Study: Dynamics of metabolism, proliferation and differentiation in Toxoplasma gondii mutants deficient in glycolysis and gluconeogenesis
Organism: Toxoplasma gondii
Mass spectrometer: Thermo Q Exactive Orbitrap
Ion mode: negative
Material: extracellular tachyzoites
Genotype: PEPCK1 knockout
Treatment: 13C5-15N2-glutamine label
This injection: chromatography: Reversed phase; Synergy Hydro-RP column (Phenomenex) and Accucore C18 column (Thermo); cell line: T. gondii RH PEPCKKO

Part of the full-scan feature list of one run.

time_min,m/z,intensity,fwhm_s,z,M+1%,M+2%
16.75,690.604,1.3e5,5,-,-,-
16.75,196.024,1.3e5,2,-,-,-
16.75,797.514,8.5e4,3,-,-,-
16.75,137.034,8.2e4,1,-,-,-
16.75,137.046,7.3e4,3,-,-,-
16.75,144.066,7.0e4,5,-,-,-
16.75,801.501,6.8e4,2,-,-,-
16.76,130.991,7.9e4,4,-,-,-
16.76,433.333,8.7e4,3,-,-,-
16.76,146.921,8.6e4,4,-,-,-
16.76,831.660,8.4e4,7,-,-,-
16.76,852.498,7.1e4,3,-,-,-
16.76,545.970,6.8e4,3,-,-,-
16.76,745.396,1.5e5,16,-,-,-
16.76,168.986,9.6e4,5,-,-,-
16.76,135.030,7.6e4,2,-,-,-
16.76,193.050,7.1e4,4,-,-,-
16.76,366.144,6.8e4,4,-,-,-
16.77,330.980,8.2e4,3,-,-,-
16.77,234.158,1.0e5,3,-,-,-
16.78,649.405,9.2e4,2,-,-,-
16.78,269.139,6.4e4,5,-,-,-
16.78,355.959,6.4e4,1,-,-,-
16.78,800.498,6.0e4,3,-,-,-
16.79,138.012,7.4e4,2,-,-,-
16.80,162.981,8.0e4,5,-,-,-
16.80,353.249,2.0e5,5,-,-,-
16.81,671.414,6.2e4,3,-,-,-
16.81,361.998,6.0e4,3,-,-,-
16.82,194.082,1.2e5,4,-,-,-
16.83,527.338,1.4e5,4,-,-,-
16.83,201.149,6.1e4,1,-,-,-
16.83,451.087,7.6e4,6,-,-,-
16.84,691.512,1.7e5,14,-,-,-
16.84,775.486,8.4e4,2,-,-,-
16.84,295.137,8.3e4,3,-,-,-
16.84,220.146,6.4e4,3,-,-,-
16.84,356.115,6.0e4,2,-,-,-
16.84,444.973,3.4e5,71,-,-,-
16.84,619.328,1.7e5,2,-,-,-
16.84,773.370,1.5e5,4,-,-,-
16.84,674.951,1.1e5,3,-,-,-
16.84,787.486,1.1e5,4,1,63,-
16.84,706.385,8.6e4,5,-,-,-
16.84,275.169,8.1e4,2,-,-,-
16.84,817.452,7.8e4,5,-,-,-
16.84,769.373,6.8e4,12,-,-,-
16.85,640.384,1.5e5,7,1,50,-
16.85,831.595,9.3e4,4,-,-,-
16.85,225.149,7.6e4,2,-,-,-
16.85,800.498,7.4e4,2,1,63,-
16.85,257.139,6.0e4,2,-,-,-
16.85,944.941,2.7e5,22,-,-,-
16.85,191.007,9.5e4,4,-,-,-
16.85,718.361,6.0e4,3,-,-,-
16.86,225.113,1.2e5,54,-,-,-
16.86,341.233,9.1e4,3,-,-,-
16.86,129.971,7.0e4,3,-,-,-
16.86,847.647,1.0e5,7,-,-,-
16.86,839.487,8.5e4,2,-,-,-
16.86,209.081,7.0e4,4,-,-,-
16.86,409.311,6.1e4,3,-,-,-
16.87,473.307,2.2e5,3,-,-,-
16.87,441.253,2.1e5,6,-,-,-
16.87,676.493,1.6e5,3,-,-,-
16.87,726.964,8.6e4,2,-,-,-
16.87,545.971,7.7e4,5,-,-,-
16.87,284.114,7.5e4,6,-,-,-
16.87,823.523,6.7e4,6,-,-,-
16.87,581.479,6.6e4,3,-,-,-
16.87,480.971,6.5e4,3,-,-,-
16.87,211.061,6.4e4,9,-,-,-
16.87,856.608,6.0e4,3,-,-,-
16.87,774.371,6.8e4,4,-,-,-
16.87,285.207,6.1e4,2,-,-,-
16.88,186.113,7.2e4,2,-,-,-
16.88,229.108,6.6e4,4,-,-,-
16.88,443.965,6.3e4,1,-,-,-
16.88,173.045,6.2e4,3,-,-,-
16.88,141.967,1.0e5,3,-,-,-
16.88,474.310,9.5e4,2,-,-,-
16.88,221.082,7.2e4,2,-,-,-
16.88,257.139,6.5e4,2,-,-,-
16.88,439.112,6.1e4,2,-,-,-
16.89,745.557,1.2e5,5,-,-,-
16.89,486.155,1.1e5,5,-,-,-
16.89,168.986,8.1e4,2,-,-,-
16.90,453.288,2.0e5,43,-,-,-
16.90,432.183,1.4e5,6,-,-,-
16.90,580.317,1.2e5,2,-,-,-
16.90,243.160,1.1e5,3,-,-,-
16.90,226.801,9.8e4,3,-,-,-
16.90,595.968,8.0e4,7,-,-,-
16.90,570.289,7.7e4,4,-,-,-
16.90,197.026,7.7e4,1,-,-,-
16.90,425.110,7.3e4,4,-,-,-
16.90,177.055,6.6e4,6,-,-,-
16.90,310.157,6.4e4,2,-,-,-
16.90,422.230,6.4e4,5,-,-,-
16.90,404.151,6.1e4,2,-,-,-
16.91,745.504,1.6e5,9,-,-,-
16.91,385.140,1.0e5,7,-,-,-
16.91,283.192,9.4e4,4,-,-,-
16.91,390.315,9.9e4,3,-,-,-
16.91,623.345,7.4e4,2,-,-,-
16.91,494.308,7.3e4,2,-,-,-
16.91,185.045,7.0e4,4,-,-,-
16.91,164.034,6.6e4,2,-,-,-
16.91,225.077,6.4e4,3,-,-,-
16.91,257.176,6.1e4,5,-,-,-
16.92,396.259,1.4e5,10,-,-,-
16.92,130.991,6.8e4,2,-,-,-
16.92,201.149,6.7e4,2,-,-,-
16.92,327.254,7.6e4,5,-,-,-
16.93,174.886,7.3e4,4,-,-,-
16.93,776.482,6.3e4,2,-,-,-
16.93,119.946,1.5e5,25,-,-,-
16.93,139.075,1.0e5,3,-,-,-
16.94,760.467,3.6e5,14,-,-,-
16.94,207.051,1.4e5,2,-,-,-
16.94,619.328,1.1e5,2,-,-,-
16.94,888.569,9.8e4,2,-,-,-
16.94,645.439,9.6e4,3,-,-,-
16.94,822.578,9.2e4,6,-,-,-
16.94,193.050,8.6e4,1,-,-,-
16.94,856.607,8.3e4,9,-,-,-
16.94,455.317,7.2e4,3,-,-,-
16.94,641.386,6.9e4,3,-,-,-
16.94,367.245,6.5e4,3,-,-,-
16.94,774.483,1.9e5,9,-,-,-
16.94,321.211,1.8e5,11,-,-,-
16.94,762.465,1.5e5,12,-,-,-
16.94,485.281,1.4e5,7,-,-,-
16.94,774.537,1.3e5,4,-,-,-
16.94,818.592,1.0e5,2,-,-,-
16.94,786.482,9.1e4,9,-,-,-
16.95,756.555,3.4e5,15,1,54,-
16.95,744.552,3.2e5,13,-,-,-
16.95,691.456,2.7e5,4,1,37,-
16.95,328.183,2.4e5,12,-,-,-
16.95,830.593,2.2e5,4,-,-,-
16.95,294.183,1.9e5,8,-,-,-
16.95,828.454,1.6e5,14,-,-,-
16.95,571.290,1.5e5,1,-,-,-
16.95,746.506,1.1e5,2,-,-,-
16.95,609.429,9.6e4,2,-,-,-
16.95,645.327,8.7e4,5,-,-,-
16.95,718.475,8.5e4,8,-,-,-
16.95,576.358,8.1e4,3,-,-,-
16.95,243.196,8.1e4,3,-,-,-
16.95,619.355,7.9e4,9,-,-,-
16.95,573.090,7.7e4,1,-,-,-
16.95,410.163,6.5e4,2,-,-,-
16.95,582.511,6.4e4,3,-,-,-
16.95,285.207,6.3e4,6,-,-,-
16.95,833.611,2.0e5,5,-,-,-
16.95,887.566,1.7e5,3,-,-,-
16.95,864.569,9.6e4,2,-,-,-
16.95,663.481,8.9e4,2,-,-,-
16.96,383.143,2.7e5,19,-,-,-
16.96,146.907,1.0e5,8,-,-,-
16.96,787.526,1.0e5,8,-,-,-
16.96,191.034,8.5e4,7,-,-,-
16.96,166.014,1.6e5,2,-,-,-
16.96,448.259,6.9e4,2,-,-,-
16.97,144.066,7.4e4,6,-,-,-
16.97,209.081,6.4e4,2,-,-,-
16.97,186.113,8.6e4,1,-,-,-
16.98,659.343,9.6e4,1,-,-,-
16.98,746.506,8.7e4,3,-,-,-
16.98,693.470,6.0e4,3,-,-,-
16.99,804.577,2.8e5,7,-,-,-
16.99,745.958,2.6e5,8,-,-,-
16.99,773.535,2.5e5,2,-,-,-
16.99,858.679,2.0e5,11,-,-,-
16.99,717.472,1.8e5,5,-,-,-
16.99,748.521,1.6e5,7,-,-,-
16.99,600.325,1.5e5,7,-,-,-
16.99,863.566,1.5e5,6,-,-,-
16.99,621.305,1.4e5,10,-,-,-
16.99,172.957,1.3e5,8,-,-,-
16.99,666.605,1.1e5,11,-,-,-
16.99,864.499,9.6e4,3,-,-,-
16.99,830.456,9.4e4,5,-,-,-
16.99,170.089,9.3e4,36,-,-,-
16.99,653.303,7.4e4,4,-,-,-
16.99,215.165,6.6e4,2,-,-,-
16.99,249.808,6.3e4,5,-,-,-
16.99,666.417,6.3e4,2,-,-,-
16.99,925.664,7.6e4,5,-,-,-
17.00,188.100,2.7e5,6,-,-,-
17.00,211.133,1.6e5,34,-,-,-
17.00,213.076,1.3e5,18,-,-,-
17.00,139.003,8.5e4,43,-,-,-
17.00,177.018,7.8e4,2,-,-,-
17.00,215.009,7.4e4,3,-,-,-
17.00,112.998,7.3e4,3,-,-,-
17.00,193.050,6.9e4,3,-,-,-
17.00,275.114,6.2e4,4,-,-,-
17.00,255.160,6.1e4,2,-,-,-
